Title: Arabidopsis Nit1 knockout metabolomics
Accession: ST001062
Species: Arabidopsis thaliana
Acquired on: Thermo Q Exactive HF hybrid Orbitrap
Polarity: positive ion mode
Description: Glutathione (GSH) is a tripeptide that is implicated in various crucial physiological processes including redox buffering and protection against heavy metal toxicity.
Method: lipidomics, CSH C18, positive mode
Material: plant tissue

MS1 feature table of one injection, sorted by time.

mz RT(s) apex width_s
214.1021 636 1.4e6 8
790.7451 636 2.4e6 3
413.2668 636 1.8e6 7
699.6859 636 8.1e5 4
795.7011 636 8.0e5 4
150.0269 637 4.0e6 10
214.0996 637 1.5e6 3
214.1057 637 6.9e5 42
160.0231 637 6.0e5 11
816.7609 638 2.6e6 4
410.3868 638 1.1e6 5
821.7162 638 8.7e5 4
141.0006 639 4.6e6 36
214.0741 639 6.0e5 22
131.1626 639 2.6e6 10
410.7786 639 1.5e6 5
279.1529 639 1.0e6 4
425.8020 639 7.4e5 5
782.7613 639 7.2e5 5
1022.8918 640 4.4e6 5
847.7316 640 4.1e6 4
1027.8468 640 2.0e6 4
749.6244 640 1.6e6 4
784.5500 640 1.5e6 6
392.7786 640 1.2e6 5
890.0502 640 6.1e5 3
163.1331 640 1.8e6 48
1024.8983 641 1.4e6 5
785.5531 641 7.5e5 4
463.4303 641 6.3e5 4
820.5499 641 6.1e5 7
678.6284 641 6.1e5 7
243.2111 643 1.5e6 4
677.6249 643 1.0e6 6
135.1170 643 1.0e6 4
229.1956 643 5.7e5 3
1073.9998 643 2.4e6 3
173.6595 643 1.9e6 4
285.2581 643 1.7e6 3
299.2737 643 1.5e6 4
161.1326 643 1.3e6 3
715.5801 643 1.2e6 5
173.6644 643 1.2e6 4
175.1487 643 1.1e6 4
257.2267 643 1.0e6 5
173.9103 643 1.0e6 4
147.1170 643 9.7e5 3
562.5358 643 9.3e5 8
327.3050 643 9.1e5 7
203.1797 643 8.6e5 3
149.1327 643 6.4e5 4
189.1640 643 6.4e5 3
173.9151 643 6.1e5 3
271.2426 643 5.7e5 4
722.6830 643 9.3e5 4
868.7912 643 6.9e5 3
795.7003 643 6.4e5 4
790.7450 643 5.5e5 3
131.1630 644 2.5e6 3
214.1018 644 1.2e6 3
992.8446 645 5.4e6 4
994.8515 645 1.8e6 4
747.6093 645 1.5e6 5
778.7443 645 9.4e5 4
824.7715 645 8.4e5 3
885.7473 645 7.7e5 3
808.5504 645 6.8e5 5
214.1013 646 1.2e6 7
993.8477 646 4.2e6 4
997.8000 646 1.8e6 9
395.3678 646 1.2e6 10
876.8035 646 8.9e5 5
411.3996 647 1.1e6 6
738.7139 647 9.1e5 4
749.6970 647 8.6e5 5
279.1530 647 8.5e5 6
409.3836 648 2.8e6 5
713.6223 648 8.5e5 5
750.7011 648 5.6e5 4
902.8188 649 1.9e6 6
907.7745 649 8.4e5 5
928.8347 649 1.3e6 8
933.7903 651 5.7e5 8
424.7942 652 3.6e6 5
848.5818 652 1.4e6 4
954.8505 652 8.6e5 4
477.4466 652 6.0e5 3
324.2174 653 1.3e6 28
822.5660 653 6.9e5 6
411.7865 654 1.9e6 4
414.2703 655 8.7e5 9
978.8653 655 3.8e6 4
701.6223 655 1.8e6 3
696.6669 655 1.6e6 4
983.8212 655 1.3e6 3
216.9231 655 8.1e5 53
399.3993 655 5.6e5 4
409.3835 657 1.0e6 5
868.8284 658 1.0e6 4
939.9134 658 8.4e5 4
